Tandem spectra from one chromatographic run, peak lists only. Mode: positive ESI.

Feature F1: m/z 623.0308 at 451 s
strong (>30%): 477.990 540.008 623.030
medium (5-30%): 269.934 287.951 329.961 331.956 351.957 353.954 393.972 413.982 415.972 455.985 457.980 475.990 539.922 541.011 558.018

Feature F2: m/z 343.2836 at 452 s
strong (>30%): 184.072 208.209
medium (5-30%): 124.995 264.232 264.268 265.266
weak (<5%): 117.075 119.078 124.105 135.077 173.138 176.130 209.192 223.101 331.223

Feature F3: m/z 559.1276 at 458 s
strong (>30%): 559.133
weak (<5%): 233.215 301.047 302.062 348.257 399.329

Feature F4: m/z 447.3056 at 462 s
strong (>30%): 447.310
medium (5-30%): 383.248 415.269 416.281
weak (<5%): 147.114 158.963 229.122 361.256 362.285 385.261 387.232 417.273 418.292

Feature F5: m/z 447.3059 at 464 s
strong (>30%): 415.270 447.308
medium (5-30%): 230.124 357.211 387.251 415.210 416.287
weak (<5%): 177.161 289.965 362.142 417.286

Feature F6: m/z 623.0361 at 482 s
strong (>30%): 413.977 475.996 477.984 540.006 558.020 623.034
medium (5-30%): 125.993 287.951 289.946 290.923 331.948 351.945 393.968 395.963 415.964 455.991 478.971 540.985

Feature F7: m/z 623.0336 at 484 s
strong (>30%): 540.007 558.017 623.028
medium (5-30%): 226.950 269.939 331.949 332.940 351.968 353.961 393.976 413.978 415.974 455.982 457.984 475.993 477.986 541.013 557.966

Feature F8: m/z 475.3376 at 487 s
strong (>30%): 475.339
medium (5-30%): 135.003 147.082 184.889 200.942 226.954 242.840 357.198 361.203 362.280 383.254 415.281 417.286 443.308 444.320
weak (<5%): 134.991 445.333 445.371

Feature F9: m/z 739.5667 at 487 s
strong (>30%): 184.074 556.506 601.520 602.520
medium (5-30%): 109.101 121.096 135.111 146.980 184.020 200.940 226.948 263.231 265.248 339.275 557.470 601.395 680.488 681.519

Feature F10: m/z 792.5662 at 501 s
strong (>30%): 184.072
medium (5-30%): 146.972 184.013 184.035 200.949 204.981 216.921 226.949 336.925 542.494 543.490 648.520 649.501 651.530 666.417 666.476 725.534 726.557

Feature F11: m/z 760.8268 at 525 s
strong (>30%): 184.072
medium (5-30%): 158.965 185.076 200.956 216.922 226.950 352.902

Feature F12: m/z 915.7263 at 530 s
strong (>30%): 226.950 469.362 470.363
medium (5-30%): 146.985 158.967 200.951 216.916 244.982 310.917 336.920 362.912 378.905 436.880 469.282 714.588 721.513 780.539 781.538

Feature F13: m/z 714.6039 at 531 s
strong (>30%): 714.602
medium (5-30%): 158.962 184.069 200.952 216.917 226.951 242.938
weak (<5%): 95.086 184.027 204.181 310.916 336.922 378.825

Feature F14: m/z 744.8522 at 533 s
strong (>30%): 200.950 336.927 603.528
medium (5-30%): 123.107 135.115 184.071 201.958 226.945 265.245 268.868 308.296 337.929 404.906 602.528 603.470 604.523 605.531
weak (<5%): 127.109

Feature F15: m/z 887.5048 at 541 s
strong (>30%): 887.511
medium (5-30%): 174.951 174.980 184.072 200.955 216.926 226.950 242.943 270.974 294.913 336.922 352.896 362.921 378.923 379.918 420.892 446.910 514.890

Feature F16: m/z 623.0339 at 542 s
strong (>30%): 226.945 477.985 540.010 623.029
medium (5-30%): 125.993 158.965 216.921 292.935 311.293 340.354 351.952 393.952 415.972 455.981 456.988 475.989 541.009 558.000

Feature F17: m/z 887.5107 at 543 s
strong (>30%): 226.952 887.500
medium (5-30%): 146.984 158.964 174.959 200.922 200.951 216.924 294.945 310.931 352.904 378.913 420.892 462.860 498.223 524.069 570.517 695.528

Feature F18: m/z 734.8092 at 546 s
strong (>30%): 158.965 184.071 200.952 226.953
medium (5-30%): 135.003 190.923 202.950 216.924 258.889 294.952 297.268 326.998 336.863 336.923 362.863 395.908 472.803 731.527

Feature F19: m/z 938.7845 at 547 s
strong (>30%): 200.957 226.950
medium (5-30%): 146.981 158.967 270.979 294.944 326.915 336.893 336.930 362.892 362.928 394.886 404.923 420.871 430.909 472.895 530.866 540.894

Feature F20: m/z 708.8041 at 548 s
strong (>30%): 200.952
medium (5-30%): 135.001 158.961 174.951 176.977 184.069 226.953 232.911 240.966 244.982 294.933 302.908 303.903 310.938 336.931 354.834 368.892 380.905

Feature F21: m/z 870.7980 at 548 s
strong (>30%): 200.956 226.950
medium (5-30%): 146.979 158.961 184.075 200.936 270.979 336.876 336.931 362.927 394.879 396.873 404.901 430.903 430.927 530.858 745.499 804.560

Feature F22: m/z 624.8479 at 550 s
strong (>30%): 622.029
medium (5-30%): 158.963 200.952 216.920 226.950 340.359 477.998 540.008 623.034
weak (<5%): 218.921 311.293 476.005 539.943

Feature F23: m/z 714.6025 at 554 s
strong (>30%): 714.598
medium (5-30%): 158.962 184.077 200.948 216.920 226.950 378.920 696.589 697.619 711.576 712.512 712.571
weak (<5%): 270.948 497.266 711.109

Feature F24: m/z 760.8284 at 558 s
strong (>30%): 184.074 226.953
medium (5-30%): 185.066 200.955 216.919 352.899
weak (<5%): 124.996 158.964 184.024 301.223 336.931 420.892 758.575

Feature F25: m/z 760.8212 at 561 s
strong (>30%): 184.073 226.951
medium (5-30%): 158.951 200.950 216.922 218.922 352.901 420.879
weak (<5%): 294.941

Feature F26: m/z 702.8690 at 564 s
strong (>30%): 226.950
medium (5-30%): 158.963 200.954 294.944 362.932 569.383
weak (<5%): 159.967

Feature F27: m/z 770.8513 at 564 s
strong (>30%): 226.953
medium (5-30%): 158.964 200.955 227.956 362.912
weak (<5%): 294.928 430.899

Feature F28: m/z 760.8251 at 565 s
strong (>30%): 184.073 226.954
medium (5-30%): 158.959 185.081 200.956 216.922 218.920
weak (<5%): 352.896 362.922 422.892

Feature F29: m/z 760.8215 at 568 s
strong (>30%): 184.073 226.951
medium (5-30%): 158.966 200.955 216.919 218.919
weak (<5%): 135.001 184.011 294.944 352.898

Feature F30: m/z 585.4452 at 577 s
strong (>30%): 585.448
medium (5-30%): 107.965 134.999 158.962 176.066 200.954 226.954 244.978 246.074 252.872 389.186 529.389 530.396

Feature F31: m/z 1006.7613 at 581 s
strong (>30%): 226.952 362.926 430.916
medium (5-30%): 158.968 200.954 227.956 270.993 284.896 294.939 336.937 338.946 404.923 430.843 462.872 464.874 472.911 540.886 566.876

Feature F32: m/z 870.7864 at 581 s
strong (>30%): 200.952 226.954
medium (5-30%): 158.963 176.063 226.907 227.959 258.910 268.935 270.972 294.935 326.876 336.921 362.930 394.888 404.912 422.105 430.856 430.920

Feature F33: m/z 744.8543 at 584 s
strong (>30%): 200.953 226.951 336.928
medium (5-30%): 135.001 158.965 270.973 336.884 404.919 603.507 742.621
weak (<5%): 362.920

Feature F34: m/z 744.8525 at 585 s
strong (>30%): 200.950
medium (5-30%): 158.956 216.924 226.953 268.943 270.978 336.929 404.909
weak (<5%): 201.950 270.929 420.877 603.534

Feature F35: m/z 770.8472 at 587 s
strong (>30%): 226.951
medium (5-30%): 158.963 294.941 362.924 430.909
weak (<5%): 200.948 227.953

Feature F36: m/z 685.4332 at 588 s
strong (>30%): 685.432
weak (<5%): 226.952

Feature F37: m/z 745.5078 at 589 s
strong (>30%): 200.951 336.927
medium (5-30%): 135.001 158.958 226.955 270.963 310.897 404.910 604.548 685.427 686.414 686.456
weak (<5%): 216.922 268.937 294.905 420.877 472.902 603.512

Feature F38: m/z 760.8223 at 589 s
strong (>30%): 184.074 216.922 226.950
medium (5-30%): 101.068 158.956 185.077 352.900 362.919 420.881
weak (<5%): 125.003 218.914 336.916

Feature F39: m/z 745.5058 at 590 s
strong (>30%): 200.953 336.922
medium (5-30%): 135.001 135.121 158.963 200.900 202.968 216.922 226.954 268.943 270.979 404.911 603.524 604.531 686.432
weak (<5%): 310.935 406.952 743.592

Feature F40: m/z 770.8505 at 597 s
strong (>30%): 226.950
medium (5-30%): 158.962 362.924 430.913
weak (<5%): 294.939

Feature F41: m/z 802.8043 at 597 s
strong (>30%): 158.963 200.949 226.951
medium (5-30%): 146.976 190.915 216.907 226.897 227.955 270.973 294.936 301.311 336.918 352.893 362.929 363.930 430.914 621.447 622.409

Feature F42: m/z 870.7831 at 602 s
strong (>30%): 226.951
medium (5-30%): 146.974 158.965 200.952 216.924 227.957 258.911 270.976 294.939 298.013 326.892 336.924 362.925 394.880 430.883 430.921 462.879 472.895

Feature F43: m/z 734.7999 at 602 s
strong (>30%): 226.949
medium (5-30%): 158.963 200.953 216.921 294.936 336.937 362.920
weak (<5%): 269.989 324.884 420.883 498.912 673.531

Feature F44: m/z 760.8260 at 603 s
strong (>30%): 184.072 216.921 226.951
medium (5-30%): 158.963 185.078 200.950 218.923 284.915 294.932 336.925 352.899 362.927
weak (<5%): 216.884 420.881 422.878 691.517 758.556

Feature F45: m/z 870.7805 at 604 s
strong (>30%): 226.951
medium (5-30%): 158.965 200.957 227.956 270.975 294.938 336.908 362.921 394.879 430.908
weak (<5%): 258.904 368.893

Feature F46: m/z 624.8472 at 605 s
strong (>30%): 216.925 226.951 622.034
medium (5-30%): 158.965 200.956 218.918 331.964 455.980 478.001 539.934 540.006 623.030
weak (<5%): 129.985 292.920 457.990 540.998 558.034 621.889

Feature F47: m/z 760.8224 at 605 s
strong (>30%): 184.074 216.921 226.951
medium (5-30%): 158.968 185.071 200.955 218.920 284.913 294.941 352.862 352.893 362.918 420.892
weak (<5%): 135.007 176.072 286.976 422.879 488.878

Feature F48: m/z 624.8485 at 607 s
strong (>30%): 216.921 226.952 622.032
medium (5-30%): 158.960 200.949 218.923 226.917 227.955 331.944 352.890 415.970 455.989 477.987 540.008 621.864 621.942 623.035
weak (<5%): 274.923

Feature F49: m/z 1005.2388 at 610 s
strong (>30%): 226.952 1003.249 1005.237
medium (5-30%): 158.960 200.954 227.949 294.938 336.928 362.900 362.929 390.860 404.927 430.912 460.853 472.908 498.899 530.845 598.851

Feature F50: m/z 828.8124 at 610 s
strong (>30%): 158.961 216.920 226.949
medium (5-30%): 146.982 174.956 200.955 218.916 284.906 294.933 336.926 352.844 352.901 354.889 362.925 420.872 420.892 430.906 542.924

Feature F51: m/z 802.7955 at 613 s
strong (>30%): 226.950 362.929
medium (5-30%): 135.001 146.983 158.961 200.951 226.872 270.978 294.933 326.881 354.902 404.913 430.913
weak (<5%): 218.921 270.944 318.925 324.895 394.891

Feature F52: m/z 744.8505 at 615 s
strong (>30%): 200.952 226.947
medium (5-30%): 135.002 158.964 226.918 270.978 336.926 404.909
weak (<5%): 336.859 430.924 472.903

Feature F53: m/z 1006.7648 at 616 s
strong (>30%): 226.949
medium (5-30%): 158.963 200.956 294.934 336.925 362.926 394.860 404.909 430.848 430.908 462.871 464.902 540.889 558.847 566.896 1004.198 1004.241 1005.242

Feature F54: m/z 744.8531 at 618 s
strong (>30%): 200.952 270.982
medium (5-30%): 135.004 158.968 200.921 226.951 268.935 336.923 404.914 603.479 603.517
weak (<5%): 216.925

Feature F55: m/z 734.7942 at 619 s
strong (>30%): 226.951
medium (5-30%): 135.000 158.963 200.952 216.924 270.989 324.901 362.905 362.929 667.581
weak (<5%): 363.927 430.921 666.562

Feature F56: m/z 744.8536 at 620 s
strong (>30%): 200.951
medium (5-30%): 135.001 158.962 226.948 270.978 336.923 338.945 404.909 603.513
weak (<5%): 247.095 362.932 472.902

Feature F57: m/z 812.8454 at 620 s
strong (>30%): 200.953 226.953 270.980
medium (5-30%): 107.968 135.000 158.963 162.057 184.075 264.266 265.958 271.975 294.937 336.926 362.927 404.893 404.920 430.908 472.882

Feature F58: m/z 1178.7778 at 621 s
strong (>30%): 226.951 362.926 430.916
medium (5-30%): 158.967 176.063 294.924 294.945 430.806 430.869 498.893 566.886 608.885 634.736 634.806 634.873 702.860 770.842 771.802

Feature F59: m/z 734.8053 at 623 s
strong (>30%): 226.949 666.572 667.580
medium (5-30%): 135.000 158.963 200.950 227.945 294.935 362.905 362.934 430.913 667.518
weak (<5%): 200.925 216.918 226.867 256.960 267.034 277.203

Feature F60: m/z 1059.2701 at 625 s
strong (>30%): 226.952
medium (5-30%): 158.963 200.952 216.923 310.930 336.924 362.894 362.923 404.909 420.865 430.908 446.890 447.867 498.906 515.869 540.896 634.892 789.491

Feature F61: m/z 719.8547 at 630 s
strong (>30%): 158.963 226.952
medium (5-30%): 132.987 158.940 174.961 175.944 200.956 216.923 243.942 244.978 247.022 310.928 310.993 311.930 336.924 362.924 378.892 379.928

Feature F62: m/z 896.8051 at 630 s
strong (>30%): 226.952
medium (5-30%): 135.003 158.967 200.954 216.917 218.916 227.958 270.981 298.017 336.934 352.861 352.904 354.877 362.919 363.917 420.889 430.907 488.872

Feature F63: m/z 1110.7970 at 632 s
strong (>30%): 226.951 362.930 430.911 566.891
medium (5-30%): 158.966 200.946 227.953 270.985 283.018 294.941 430.823 498.907 499.901 634.865 634.897 702.854 770.857 838.829

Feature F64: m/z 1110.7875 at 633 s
strong (>30%): 226.949 362.925 430.912 498.900
medium (5-30%): 158.964 294.877 294.939 472.892 498.815 566.881 567.891 634.852 634.891 635.861 702.853 770.823 770.870 906.841

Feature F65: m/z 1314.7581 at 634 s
strong (>30%): 226.951 430.904
medium (5-30%): 158.965 294.925 430.839 498.900 566.888 634.867 635.878 702.799 702.852 703.852 770.833 780.557 812.867 838.838 906.792 1042.752

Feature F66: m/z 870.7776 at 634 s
strong (>30%): 226.947
medium (5-30%): 158.962 200.948 270.973 294.939 336.910 362.926 404.907 430.919
weak (<5%): 310.948 498.859

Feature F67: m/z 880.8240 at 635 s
strong (>30%): 158.963 200.953 226.948 270.978 336.925 404.915
medium (5-30%): 134.999 176.071 216.928 227.949 338.953 343.207 362.929 430.909 447.903 472.907 540.881 566.873

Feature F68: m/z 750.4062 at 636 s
strong (>30%): 709.379 710.379 711.387
medium (5-30%): 158.964 200.954 216.903 216.925 226.951 270.971 430.913 680.594 681.589 682.604 712.342 712.385
weak (<5%): 709.209 710.221 711.260

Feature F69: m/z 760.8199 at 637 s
strong (>30%): 184.072 216.920 226.952
medium (5-30%): 158.964 185.070 200.950 218.924 294.935 336.917 352.874 352.898 354.900 362.938 420.882 472.901 758.591
weak (<5%): 134.993 218.981

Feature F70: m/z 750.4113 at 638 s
strong (>30%): 709.374 710.378 711.380
medium (5-30%): 135.002 158.961 200.949 226.948 243.913 270.976 343.216 680.508 680.599 681.603 693.349 695.330 709.217 711.245 712.385

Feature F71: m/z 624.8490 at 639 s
strong (>30%): 226.950 622.028
medium (5-30%): 158.960 200.949 216.926 218.924 475.995 477.974 539.997 541.010 558.016 621.885 623.035
weak (<5%): 340.357 540.948 559.020

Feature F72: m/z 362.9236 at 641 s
strong (>30%): 158.966
medium (5-30%): 158.895 225.018 226.939 282.163 361.148

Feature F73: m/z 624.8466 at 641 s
strong (>30%): 226.950 622.022
medium (5-30%): 158.964 200.949 216.922 217.890 218.918 331.955 336.919 353.966 354.959 393.983 415.964 477.993 540.011 623.035
weak (<5%): 264.263 539.903

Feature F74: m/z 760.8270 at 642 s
strong (>30%): 158.963 184.074 226.950
medium (5-30%): 124.999 135.000 158.936 185.083 200.947 216.926 218.915 270.959 270.979 294.937 336.924 352.902 404.920 420.863 420.892

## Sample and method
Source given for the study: animalia
MS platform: maXis
Preparation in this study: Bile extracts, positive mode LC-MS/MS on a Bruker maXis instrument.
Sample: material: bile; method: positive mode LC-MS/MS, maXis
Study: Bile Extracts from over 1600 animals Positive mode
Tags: Bile Acids, Animals, Bile Salts
MassIVE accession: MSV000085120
